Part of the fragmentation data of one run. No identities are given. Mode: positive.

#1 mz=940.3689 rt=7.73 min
155.0710 14
180.1065 10
201.0514 9
213.1151 7
286.1439 21
286.2137 7
287.1387 7
360.1443 6
365.2663 7
370.0963 85
371.0985 17
374.0428 7
385.1959 10
388.1065 100
389.1103 34
389.1724 9
406.1172 55
406.1942 7
407.1255 21
455.7063 7
512.6514 6
577.5726 6
636.3056 7
645.2520 6
650.1540 7
651.2837 7
655.1426 7
655.2318 93
655.4026 8
656.2350 47
657.2402 14
658.2302 17
659.2117 9
673.2453 15
801.8895 7
856.4704 7

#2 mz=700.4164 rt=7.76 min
53.9661 2
126.0953 4
136.1182 2
151.1085 2
155.0667 3
164.0563 2
180.1126 4
184.0844 2
196.1478 3
201.0559 4
286.1429 6
299.8746 2
301.1013 2
303.0786 2
308.1248 100
309.1264 16
310.1382 8
313.1643 3
326.1366 7
327.1489 3
339.1607 3
349.1538 3
364.8331 2
410.1843 2
413.2658 81
413.3506 3
414.2672 22
415.2811 38
416.2873 12
417.2332 3
417.2875 5
420.2698 3
426.1173 2
431.2741 3
562.2672 3
698.4408 2

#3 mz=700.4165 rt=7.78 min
112.0770 2
155.0732 3
201.0619 3
225.1237 3
277.1626 2
286.1445 9
308.1242 100
309.1275 24
310.1326 5
311.1367 2
312.1609 2
326.1361 9
326.1890 3
326.3111 2
327.1465 4
335.8594 2
397.2739 3
411.2563 3
413.0757 2
413.1749 3
413.2675 82
414.2691 26
415.2807 46
416.2840 8
431.2835 2
432.2720 3

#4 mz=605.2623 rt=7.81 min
95.0852 28
108.0768 14
121.0323 16
134.1012 15
180.0993 17
184.0872 15
235.1285 15
236.0499 16
255.1896 15
264.2970 18
286.1441 45
308.1269 100
309.1238 38
317.1559 20
319.2020 21
320.1242 84
320.2072 16
320.9155 16
321.1315 23
321.2367 63
322.1117 17
322.1449 21
322.2352 29
324.0990 14
337.8626 18
338.1418 19
343.2291 18
358.2831 15
375.2796 16
401.2571 21
414.7584 16
465.2556 17
467.1964 16
492.2038 21
545.4379 15
573.2715 18

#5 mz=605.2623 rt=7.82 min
155.0682 20
159.1141 14
180.1070 19
187.0831 14
201.0547 18
209.1312 12
215.1764 17
279.1585 12
281.0648 13
286.1444 24
287.1454 17
288.1653 12
299.2451 13
308.1222 100
308.1748 12
315.0465 24
319.1937 48
320.1246 88
320.1683 16
321.1295 38
321.2425 24
322.1313 22
325.1525 13
326.1317 13
334.1133 15
371.2089 11
375.1102 13
392.2523 26
392.7537 12
400.7107 13
401.2482 18
401.7532 12
411.2036 15
465.2538 17
480.1246 19
542.3643 12

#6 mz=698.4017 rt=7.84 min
286.1431 4
308.1261 32
309.1297 5
326.1372 3
411.2503 4
412.2503 3
413.2665 100
414.2696 33
415.2767 11
431.2790 6

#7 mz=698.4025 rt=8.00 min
286.1438 4
307.2232 8
308.1244 24
308.2259 4
309.1298 4
411.2502 48
412.2535 13
413.2654 100
414.2686 30
415.2692 4

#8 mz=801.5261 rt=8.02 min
309.2593 2
355.2598 4
373.2755 8
374.2736 2
391.2862 5
392.2892 3
411.2512 65
412.2532 23
413.2663 100
414.2691 25
415.2747 4
431.2759 2

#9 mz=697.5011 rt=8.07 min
286.1468 2
307.2253 21
308.1240 4
308.2262 4
411.2503 32
412.2511 9
413.2661 100
414.2698 26
415.2713 3
431.2719 3

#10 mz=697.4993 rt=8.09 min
286.1515 4
307.2224 28
308.1255 6
308.2277 5
411.2500 39
412.2514 13
413.2652 100
413.3543 3
414.2694 32
415.2680 6
431.2729 4
695.4311 2

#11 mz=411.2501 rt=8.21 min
69.9664 9
120.0806 9
127.0714 15
129.0734 11
133.0970 9
133.1199 9
136.1204 12
147.1133 9
147.1349 11
155.0682 11
159.0487 9
159.1189 13
161.1286 12
171.1219 16
183.1146 9
187.1460 13
192.1014 9
201.0582 9
202.1024 9
211.1567 11
219.1011 9
222.7766 10
239.1780 9
243.0888 9
245.1603 9
260.1508 9
261.1842 11
263.1959 10
265.1440 16
278.2390 9
301.1631 9
337.1756 9
355.2605 9
367.2324 9
372.6652 9
411.2469 100

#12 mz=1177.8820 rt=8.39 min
339.2680 5
357.2793 100
358.2816 24
359.2842 3
375.2890 16
376.2923 4
785.5917 9
786.5930 5

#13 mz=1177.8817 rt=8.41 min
339.2672 6
357.2786 100
358.2810 24
359.2839 3
375.2885 16
376.2918 4
767.5801 2
785.5894 9
786.5943 5

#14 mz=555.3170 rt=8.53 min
95.0540 5
112.0716 5
122.9112 5
126.0939 7
136.1087 12
137.1134 12
155.0684 9
161.1310 5
162.0887 5
180.1015 70
181.1019 14
189.1646 5
217.1926 6
244.1651 81
245.1720 10
246.1757 11
260.1787 7
261.1717 5
261.2039 6
262.1734 11
263.1768 8
263.2343 5
272.1287 5
294.1872 5
305.1816 5
334.1409 100
335.1414 31
335.1936 9
336.1526 18
337.1554 5
352.1437 7
357.2830 7
374.7090 7
413.2345 6
512.3484 5
552.3475 5

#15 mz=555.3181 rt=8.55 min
123.0838 4
126.0972 4
129.0755 4
136.1095 9
137.1134 5
145.1019 5
147.1105 4
155.0695 5
158.1648 5
168.0994 4
169.1719 4
180.1014 35
181.1061 16
182.1043 4
201.1255 5
202.1105 4
244.1651 64
245.1692 9
248.1600 4
263.0472 4
263.1837 4
334.1399 100
335.1447 14
336.1573 16
337.1617 5
352.1490 6
353.1469 7
357.2881 4
364.1377 4
366.1584 4
376.0530 4
383.2919 4
412.2027 5
447.2497 4
467.3412 4
511.3440 4

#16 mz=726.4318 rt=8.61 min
85.9570 2
151.0758 4
155.0702 4
180.1246 3
227.0723 2
246.2971 2
275.0446 2
285.1341 2
285.1839 9
286.1887 4
312.1584 4
327.0898 2
331.1877 16
332.1883 3
333.2002 6
334.1394 100
335.1422 27
335.2091 6
336.1557 10
337.1711 2
337.2242 3
338.1696 4
352.1520 9
356.0541 2
357.2791 3
376.3225 2
411.3110 2
413.2630 27
414.2687 12
415.2812 22
416.2834 8
417.2567 4
417.2937 4
433.2848 3
437.2916 2
501.7266 2

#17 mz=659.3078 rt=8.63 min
94.0104 3
126.0917 3
161.0599 3
165.0964 3
165.1174 3
187.0974 10
188.0932 2
201.1764 2
227.0703 3
227.1093 3
265.1727 3
273.1856 3
309.2050 3
312.1608 3
326.1738 7
327.1788 2
329.2097 3
332.1897 2
334.1399 43
335.1428 11
336.1585 11
337.2380 4
338.1714 6
343.2230 2
344.0759 2
345.2073 4
347.2246 3
348.1569 100
348.7745 3
349.1578 23
349.1984 12
350.1304 4
350.1581 8
352.1613 2
357.2802 4
415.2787 3

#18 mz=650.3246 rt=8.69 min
326.1727 3
334.1404 14
335.1453 5
336.1584 2
337.2350 2
338.1716 100
339.1747 20
340.1783 3

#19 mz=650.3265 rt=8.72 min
326.1748 3
334.1404 13
335.1447 7
336.1505 3
337.2309 2
338.1717 100
339.1740 20
339.2486 3
340.1759 2

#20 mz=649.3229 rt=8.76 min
217.0497 4
259.0989 6
316.1916 3
334.1409 12
335.1441 9
336.1489 3
337.2300 6
338.1719 100
339.1732 18
339.2508 2
340.1823 2

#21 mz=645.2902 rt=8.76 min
81.0748 3
112.0736 5
112.1059 4
138.0894 3
141.0577 4
150.1130 3
155.0682 5
165.1125 4
173.0819 3
175.1409 3
182.1260 4
205.1543 3
227.0699 5
236.1167 3
279.2320 9
282.1451 4
285.1700 4
312.1604 11
316.1892 10
317.0559 3
317.1961 4
326.1724 6
327.1808 11
329.2034 7
334.1408 100
334.1924 4
335.1432 15
335.2134 7
336.1525 5
337.2354 5
338.1701 53
348.1599 4
352.1528 3
513.1725 5
568.2368 3
585.3026 4

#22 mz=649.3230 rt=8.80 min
96.9274 3
114.1013 3
125.0625 2
133.0968 2
147.0358 2
155.0685 5
217.0515 2
231.0938 3
233.0476 4
259.0935 3
293.2196 2
312.1631 3
316.1942 4
317.1772 4
317.2053 3
321.2458 3
323.1904 4
326.1708 6
327.1799 3
334.1421 27
334.2383 3
335.1467 5
335.2238 3
336.1418 4
336.6861 2
337.2351 3
338.1714 100
338.3185 2
339.1752 21
339.2495 7
340.1777 9
341.2004 4
348.6777 3
365.2993 3
412.1408 3
649.3264 3

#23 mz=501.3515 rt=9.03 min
94.0430 13
109.0622 15
115.0715 12
122.0948 12
130.0846 13
133.1004 20
141.1424 12
190.0950 12
204.1047 12
205.0429 14
205.1909 12
217.1249 12
224.2033 15
240.1361 13
279.2273 12
280.1980 19
283.1404 15
306.1397 12
317.1189 13
318.2066 12
334.1448 13
337.2810 12
353.6950 14
380.2427 13
388.1910 12
390.1438 17
404.6781 14
416.2054 12
433.1116 13
440.3136 14
452.3287 22
461.1050 12
465.1989 12
485.3596 15
499.3678 56
501.3548 100

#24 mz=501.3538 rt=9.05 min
93.8677 9
95.0888 9
96.9332 9
105.0743 10
107.0870 11
109.1080 9
121.0975 10
142.9334 9
165.1626 11
175.0100 9
179.0538 9
195.0879 10
195.1157 10
215.1698 16
224.1986 15
240.1098 11
246.1827 9
251.2286 9
253.0972 9
260.0188 10
303.2495 9
305.7504 11
307.1932 10
308.1813 9
309.1032 12
313.0613 9
318.1322 10
330.1130 9
337.2648 11
371.2957 11
395.3398 10
400.1564 9
416.1628 9
484.3418 10
499.3668 32
501.3566 100

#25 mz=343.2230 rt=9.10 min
73.0251 12
105.0723 10
107.0806 11
128.9220 12
140.1054 11
143.0856 12
145.0978 14
147.1081 12
149.0237 11
149.1293 11
151.0739 12
154.0890 12
155.0720 11
156.0246 10
161.0274 10
165.0886 12
168.1006 12
199.2467 12
202.1105 12
213.1570 12
215.0941 15
216.0835 11
228.1155 11
237.0550 11
242.1254 12
258.1376 11
262.1323 12
284.2454 11
285.1928 11
294.0438 11
305.1252 11
310.9232 11
316.1747 11
335.1814 11
341.1028 11
343.2228 100

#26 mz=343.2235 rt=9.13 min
93.0699 11
95.0840 17
105.0071 13
107.0889 9
112.0742 8
116.0674 11
121.0976 8
132.0555 9
139.0885 8
145.0205 8
147.0937 13
158.1198 8
161.0704 10
161.1057 8
162.0786 8
165.1213 12
166.0965 8
176.1058 9
190.0322 11
199.1178 9
205.1314 9
215.1817 9
224.1015 8
236.0462 8
274.1457 9
285.0941 9
293.1988 11
302.1846 10
303.1252 9
305.1670 8
325.3023 9
327.1656 9
338.8123 9
340.1968 9
341.2222 12
343.2259 100

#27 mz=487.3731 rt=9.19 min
107.1032 10
109.1017 9
120.8440 9
129.0687 8
137.0540 9
137.1355 9
144.0979 11
152.0748 9
165.0921 8
173.0564 8
175.1152 9
175.1468 13
190.1691 9
193.1659 8
199.1037 8
201.1536 12
222.1388 8
225.2216 9
238.1488 8
259.1638 9
273.8231 8
289.1289 9
292.2468 9
311.1912 9
321.6983 8
335.1013 8
355.1322 8
355.1696 8
360.1883 8
371.2039 8
408.1928 8
412.3358 9
439.7852 8
444.1756 8
455.4458 8
487.3737 100

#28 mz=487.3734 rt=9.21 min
55.8944 7
95.0865 7
121.1057 9
147.0455 7
151.1058 7
159.0410 8
168.9910 7
173.1306 6
176.9747 6
180.1059 6
187.0816 6
187.1442 6
191.1051 7
195.0409 6
199.1556 8
243.1319 6
243.1722 7
244.8178 6
248.1226 8
265.1211 6
292.1655 6
294.1360 9
305.1254 8
306.1610 7
309.1734 8
311.2706 6
315.1649 8
336.1831 6
345.2123 6
355.1512 7
385.1935 6
419.1885 7
453.3389 6
483.5508 6
485.3432 13
487.3752 100

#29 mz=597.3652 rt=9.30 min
201.1114 11
258.1817 23
259.1841 7
276.1892 3
359.2146 4
362.1718 100
363.1748 28
364.1775 4

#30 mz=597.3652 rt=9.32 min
201.1143 8
258.1826 25
259.1844 5
276.1911 3
359.2162 2
362.1716 100
363.1752 28
364.1765 4

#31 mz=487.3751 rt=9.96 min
107.0831 7
121.0979 8
123.0792 10
133.0973 7
135.1716 8
150.1402 8
163.1031 7
163.1488 7
167.0848 7
174.9871 7
204.0176 7
204.0943 8
209.1390 8
218.1963 7
219.1781 7
234.1148 9
251.0691 8
265.1867 7
270.2245 7
278.1104 8
301.1449 13
302.1477 7
313.2707 7
316.1053 7
322.2025 7
339.1832 8
353.2109 7
361.1525 7
376.1662 7
399.2720 7
445.2019 8
466.3637 8
485.2865 8
485.3260 16
485.3695 16
487.3752 100

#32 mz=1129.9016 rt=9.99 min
135.1174 3
149.1323 4
163.1479 3
169.1219 3
177.1638 4
191.1799 3
195.1384 4
209.1543 3
223.1699 3
237.1842 3
245.2250 3
249.1859 4
263.2007 3
323.2732 6
341.2845 17
342.2878 4
359.2954 100
360.2980 27
361.3011 3

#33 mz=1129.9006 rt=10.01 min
135.1167 2
149.1325 5
163.1476 3
169.1226 2
177.1631 2
191.1789 3
195.1382 4
205.1955 2
209.1520 3
223.1689 4
237.1852 3
245.2270 3
249.1850 3
263.2002 3
323.2743 4
341.2840 13
342.2881 4
359.2957 100
360.2979 27
361.3018 4

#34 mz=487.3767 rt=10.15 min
80.0065 8
111.0438 9
117.0723 7
121.0675 9
121.1025 8
137.0965 7
140.0700 9
146.0282 9
147.0846 8
157.1023 7
175.1108 11
180.1005 7
195.1395 8
202.1763 7
204.9358 8
205.1293 14
211.1002 8
213.1695 7
227.0849 8
236.2011 12
245.2419 9
259.1618 8
271.0992 9
307.2134 7
315.2825 7
316.2327 8
335.2483 7
344.2835 7
371.3511 7
372.2289 9
385.8349 7
390.3499 7
403.8528 7
417.9388 9
485.3465 13
487.3774 100

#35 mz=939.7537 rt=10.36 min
339.2201 22
340.2220 4
357.2311 38
358.2343 10
375.2424 17
376.2450 3
639.4873 100
640.4905 43
641.4913 13

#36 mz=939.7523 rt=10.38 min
339.2214 20
340.2241 5
357.2322 37
358.2357 8
375.2422 15
376.2463 3
639.4881 100
640.4920 39
641.4907 9

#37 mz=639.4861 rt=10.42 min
49.0472 3
113.0624 3
161.1314 3
166.0995 4
229.1563 3
320.2713 3
321.2115 25
322.2157 5
323.2546 19
324.2664 3
327.2377 3
331.2746 3
336.2474 3
337.2717 29
338.2755 7
339.0585 4
339.1662 4
339.2204 100
339.2973 4
340.2241 18
341.2136 8
343.1408 3
343.2167 5
345.2411 4
346.3591 4
357.2304 93
357.3019 5
358.2339 27
359.2657 3
361.2225 4
375.2415 32
376.2431 10
437.1852 3
579.3643 3
591.3608 3
639.4807 20

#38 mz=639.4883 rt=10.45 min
133.0995 4
141.0603 5
147.1279 3
190.1643 4
194.1237 3
227.0757 4
305.2477 4
321.2090 25
323.2531 17
328.2306 5
335.2592 6
337.2285 4
337.2700 15
338.2763 8
338.3597 4
339.2208 98
339.2885 12
340.2256 19
340.2894 3
341.2159 9
342.2148 5
343.2258 5
357.2313 100
357.3117 5
358.2362 20
359.2419 4
365.1993 5
375.2403 45
375.3044 5
376.2482 10
377.2538 4
579.3556 6
580.3657 4
591.9444 4
637.4550 5
639.4852 29

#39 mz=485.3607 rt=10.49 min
116.0720 5
117.0678 5
119.0917 7
133.0972 5
146.0521 6
149.1334 7
163.0624 7
177.1313 5
185.1432 7
187.0747 5
188.0676 5
191.0644 5
197.1095 5
207.0982 5
209.2003 5
237.1353 6
273.1780 6
311.7345 7
314.1890 5
321.1969 6
321.2750 29
322.2765 11
323.2628 6
333.2114 5
340.2244 7
341.6732 6
351.2036 5
357.2332 9
381.1401 5
395.2582 5
397.2604 8
469.8598 5
482.3683 6
482.4294 5
483.2972 5
485.3597 100

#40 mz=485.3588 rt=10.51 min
47.9192 3
98.0621 3
109.1041 2
121.0979 4
125.0629 3
133.0857 3
144.0817 3
147.0868 3
161.1364 2
172.1247 3
174.0993 2
176.1010 3
182.9373 3
184.9431 2
185.1188 3
187.0719 4
197.1848 3
208.0948 3
216.1514 3
268.7786 3
281.0248 3
298.1423 3
315.1974 3
321.2783 22
322.2786 11
323.2761 4
336.6615 3
357.2302 4
359.2959 3
375.1718 3
379.1866 3
405.3276 3
438.4203 3
474.6848 2
483.3791 3
485.3603 100

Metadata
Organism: Homo sapiens
Instrument: maXis
Study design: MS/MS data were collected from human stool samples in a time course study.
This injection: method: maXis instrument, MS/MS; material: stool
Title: Human Stool Study from Human Stool
